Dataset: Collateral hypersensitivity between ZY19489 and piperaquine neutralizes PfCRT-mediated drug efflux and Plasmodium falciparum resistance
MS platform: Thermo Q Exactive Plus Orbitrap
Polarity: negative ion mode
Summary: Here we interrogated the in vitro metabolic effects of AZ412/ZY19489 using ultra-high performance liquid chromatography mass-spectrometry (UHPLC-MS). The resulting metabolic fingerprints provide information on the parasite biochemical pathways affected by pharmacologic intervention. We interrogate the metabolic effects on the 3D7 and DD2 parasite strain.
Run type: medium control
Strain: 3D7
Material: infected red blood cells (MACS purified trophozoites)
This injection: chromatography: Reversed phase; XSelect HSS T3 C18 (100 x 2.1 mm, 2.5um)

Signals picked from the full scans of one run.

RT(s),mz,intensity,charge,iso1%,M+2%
84,245.076,2.3e5,-,-,-
84,113.036,2.0e5,-,-,-
84,314.145,1.4e5,-,-,-
84,258.071,1.1e5,-,-,-
84,284.099,1.1e5,-,-,-
84,326.145,9.4e4,-,-,-
84,199.034,7.5e4,-,-,-
84,246.171,2.1e5,-,-,-
84,272.087,2.1e5,-,-,-
84,259.091,1.7e5,-,-,-
84,298.115,1.7e5,-,-,-
84,157.107,1.2e5,-,-,-
84,310.115,9.3e4,-,-,-
84,257.076,9.0e4,-,-,-
84,142.124,8.5e4,-,-,-
84,284.087,7.3e4,-,-,-
84,144.078,6.7e4,-,-,-
85,271.091,1.2e5,-,-,-
85,225.062,9.3e4,-,-,-
86,308.208,3.8e5,-,-,-
86,328.045,2.0e5,-,-,-
86,305.079,1.0e5,-,-,-
86,340.198,1.0e5,-,-,-
86,246.042,6.6e5,1,7,4
86,172.106,1.7e5,-,-,-
86,410.048,1.0e5,-,-,-
86,492.051,6.9e4,-,-,-
87,280.177,4.8e5,1,13,-
88,241.081,6.5e4,-,-,-
89,255.097,1.5e5,-,-,-
89,301.084,9.0e4,-,-,-
89,267.096,7.5e4,-,-,-
89,268.092,6.2e4,-,-,-
89,251.102,5.5e5,1,10,-
89,360.066,5.3e5,1,12,-
89,442.069,2.5e5,-,-,-
89,333.105,2.5e5,1,15,-
89,182.044,2.5e5,-,-,-
89,415.108,1.7e5,-,-,-
89,346.050,1.0e5,-,-,-
89,264.047,9.1e4,-,-,-
89,497.111,8.8e4,-,-,-
89,310.150,7.2e4,-,-,-
89,579.114,6.4e4,-,-,-
90,524.072,9.9e4,-,-,-
92,253.117,2.4e5,1,14,-
92,262.166,1.4e5,-,-,-
92,196.061,3.5e5,1,10,-
92,201.099,8.9e4,-,-,-
92,335.120,8.6e4,-,-,-
92,417.124,7.9e4,-,-,-
93,526.087,7.0e4,-,-,-
93,280.078,7.0e5,1,10,-
93,362.082,4.2e5,1,12,-
93,312.166,7.9e4,-,-,-
94,419.139,1.1e5,-,-,-
94,348.066,8.7e4,-,-,-
95,184.059,3.6e5,-,-,-
95,444.085,1.7e5,1,17,-
95,337.136,1.6e5,1,15,-
95,141.014,7.9e4,-,-,-
95,186.052,6.5e4,-,-,-
95,266.062,1.1e5,-,-,-
98,219.143,7.4e4,-,-,-
99,270.171,2.1e5,-,-,-
99,122.033,9.6e4,-,-,-
102,219.143,7.6e4,-,-,-
104,256.136,7.0e4,-,-,-
104,272.187,2.4e5,-,-,-
105,255.133,5.6e5,-,-,-
106,183.103,9.9e4,-,-,-
106,302.198,8.1e4,-,-,-
106,316.250,7.0e4,-,-,-
107,212.060,1.8e5,-,-,-
107,242.140,1.1e5,-,-,-
107,274.061,9.4e4,-,-,-
107,225.113,8.7e4,-,-,-
108,154.088,1.3e5,-,-,-
108,186.114,1.0e5,-,-,-
108,157.062,6.4e4,-,-,-
108,197.118,6.3e4,-,-,-
111,286.166,1.2e5,1,16,-
114,144.111,1.6e5,-,-,-
114,142.095,1.3e5,-,-,-
119,185.130,6.7e4,-,-,-
121,116.080,1.3e5,-,-,-
121,244.156,6.8e4,-,-,-
123,112.986,2.5e5,-,-,-
124,135.045,3.4e5,-,-,-
124,145.087,3.2e5,-,-,-
124,289.185,1.0e5,-,-,-
124,219.088,1.0e5,-,-,-
125,274.166,1.8e5,-,-,-
125,248.187,1.2e5,-,-,-
125,240.161,6.8e4,-,-,-
125,158.119,1.6e5,-,-,-
125,275.187,1.4e5,-,-,-
125,260.187,7.8e4,-,-,-
125,266.176,7.2e4,-,-,-
126,290.198,8.1e4,-,-,-
127,234.135,2.3e5,-,-,-
127,219.143,9.6e4,1,17,-
127,169.087,1.7e5,1,9,-
127,312.050,8.8e4,-,-,-
127,85.029,7.5e4,-,-,-
128,140.108,3.5e5,-,-,-
128,172.143,1.7e5,-,-,-
128,184.098,9.0e4,-,-,-
130,216.031,1.5e5,-,-,-
130,230.047,5.1e5,1,8,5
130,319.077,1.6e5,1,11,10
130,306.033,9.1e4,-,-,-
131,244.032,2.1e5,-,-,-
134,156.078,1.0e5,-,-,-
136,168.067,2.6e5,-,-,-
139,95.025,1.5e5,-,-,-
143,143.046,6.3e4,-,-,-
144,220.119,1.2e5,1,10,-
144,170.082,2.1e5,-,-,-
144,174.114,2.0e5,-,-,-
144,280.140,1.6e5,1,17,-
147,239.065,1.5e5,-,-,-
152,202.988,1.6e5,-,-,-
152,255.172,9.7e4,-,-,-
152,250.130,9.0e4,-,-,-
152,324.178,7.7e4,-,-,-
152,155.002,6.4e5,1,3,4
152,230.176,3.4e5,-,-,-
152,322.188,3.1e5,1,15,-
152,172.098,3.0e5,-,-,-
152,239.129,2.0e5,-,-,-
152,306.193,1.8e5,1,16,-
152,243.010,1.6e5,-,-,-
152,185.118,1.4e5,-,-,-
152,211.134,1.0e5,-,-,-
152,151.040,8.2e4,-,-,-
153,190.109,8.6e4,-,-,-
153,132.067,8.4e4,-,-,-
153,160.936,6.2e4,-,-,-
158,170.082,1.8e5,1,12,-
160,198.075,1.4e5,-,-,-
160,213.094,7.2e4,-,-,-
161,141.056,2.1e5,-,-,-
162,288.077,1.5e5,-,-,-
164,436.241,1.2e5,1,22,-
165,359.151,1.3e5,1,18,-
165,430.224,1.3e5,1,20,-
165,365.167,8.1e4,-,-,-
166,192.105,6.5e4,-,-,-
166,261.182,2.7e5,-,-,-
167,284.168,1.7e5,1,8,-
167,130.072,7.2e4,-,-,-
167,146.966,7.0e4,-,-,-
167,132.092,1.4e5,-,-,-
167,130.085,1.3e5,-,-,-
167,130.077,7.3e4,-,-,-
168,130.098,8.1e4,-,-,-
171,130.095,6.3e4,-,-,-
174,228.049,6.8e4,-,-,-
175,321.105,1.1e5,-,-,-
175,219.143,7.2e4,-,-,-
175,299.123,3.3e5,1,14,-
179,131.084,1.0e5,-,-,-
180,261.182,3.3e5,1,17,-
183,333.144,2.8e5,1,18,-
183,311.162,2.1e5,1,17,-
183,130.090,1.1e5,-,-,-
190,276.055,3.6e5,1,11,3
191,383.123,3.4e5,-,-,-
191,361.141,2.5e5,1,18,-
191,262.070,2.5e5,1,12,-
193,239.129,1.7e5,-,-,-
193,335.087,6.9e4,-,-,-
194,349.102,1.8e5,1,18,-
194,130.095,6.5e4,-,-,-
197,315.081,6.5e5,1,11,-
197,128.035,2.6e5,1,8,-
197,337.064,1.1e5,-,-,-
198,102.056,1.8e5,-,-,-
198,239.129,1.7e5,-,-,-
198,293.099,1.1e5,-,-,-
198,331.047,1.0e5,-,-,-
198,219.143,7.1e4,-,-,-
199,301.066,3.1e5,1,9,-
199,228.049,2.5e5,1,7,-
199,168.028,1.2e5,-,-,-
200,244.014,1.2e5,-,-,-
206,168.067,7.4e4,-,-,-
215,239.129,1.7e5,-,-,-
216,223.020,8.1e4,-,-,-
216,225.113,7.4e4,-,-,-
216,299.006,6.5e4,-,-,-
221,170.082,1.6e5,-,-,-
221,324.178,6.9e4,-,-,-
227,236.015,8.7e4,-,-,-
230,88.040,1.4e5,-,-,-
230,114.020,1.2e5,-,-,-
232,133.034,5.9e5,-,-,-
232,115.004,1.3e5,-,-,-
232,265.068,7.1e4,-,-,-
